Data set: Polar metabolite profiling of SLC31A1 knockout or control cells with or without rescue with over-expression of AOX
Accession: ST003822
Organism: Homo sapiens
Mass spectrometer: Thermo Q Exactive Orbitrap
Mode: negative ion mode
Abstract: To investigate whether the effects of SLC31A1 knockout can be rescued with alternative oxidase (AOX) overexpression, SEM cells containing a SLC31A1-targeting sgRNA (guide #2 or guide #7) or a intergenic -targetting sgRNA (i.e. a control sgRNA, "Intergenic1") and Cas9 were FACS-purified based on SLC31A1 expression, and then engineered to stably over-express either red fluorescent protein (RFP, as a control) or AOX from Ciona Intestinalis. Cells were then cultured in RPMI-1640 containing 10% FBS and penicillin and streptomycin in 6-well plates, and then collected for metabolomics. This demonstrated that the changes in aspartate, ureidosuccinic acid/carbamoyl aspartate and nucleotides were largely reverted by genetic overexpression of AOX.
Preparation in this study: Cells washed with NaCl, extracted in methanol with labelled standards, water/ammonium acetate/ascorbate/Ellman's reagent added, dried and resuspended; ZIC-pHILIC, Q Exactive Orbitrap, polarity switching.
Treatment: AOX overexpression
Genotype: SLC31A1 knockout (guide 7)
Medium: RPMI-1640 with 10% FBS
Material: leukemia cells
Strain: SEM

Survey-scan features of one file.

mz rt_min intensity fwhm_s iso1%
315.036 12.25 6.8e4 35 -
241.036 12.28 7.6e4 28 -
307.031 12.30 4.4e5 12 12
537.111 12.30 8.3e4 81 -
378.050 12.31 2.4e5 17 -
565.107 12.31 1.1e5 48 -
599.112 12.33 9.7e4 41 25
417.069 12.33 1.2e5 37 -
251.041 12.33 1.0e5 10 -
363.057 12.33 9.6e4 20 -
377.053 12.33 9.1e4 12 -
507.101 12.33 8.8e4 54 -
259.985 12.33 7.2e4 11 -
355.053 12.33 6.9e4 11 -
449.058 12.35 2.0e5 58 -
533.079 12.35 1.4e5 42 28
349.042 12.36 2.8e5 17 -
431.048 12.36 1.7e5 19 -
403.053 12.36 1.5e5 20 23
317.052 12.36 9.1e4 52 -
467.069 12.36 8.1e4 49 -
112.988 12.38 4.0e5 34 -
383.047 12.38 2.6e5 20 -
71.014 12.38 1.9e5 339 -
249.026 12.38 1.6e5 17 -
153.991 12.38 1.4e5 11 -
123.999 12.41 1.5e6 6 -
100.986 12.41 2.9e5 6 -
122.968 12.41 2.7e5 6 -
405.069 12.41 1.8e5 50 -
162.960 12.41 1.8e5 5 -
185.987 12.41 1.1e5 54 -
257.982 12.43 2.8e5 5 14
138.986 12.43 8.1e4 9 -
198.005 12.46 9.3e5 68 -
312.037 12.46 2.8e5 16 -
117.986 12.46 1.1e5 22 -
216.015 12.49 8.8e5 23 -
172.026 12.49 3.6e5 23 -
451.074 12.49 3.0e5 48 -
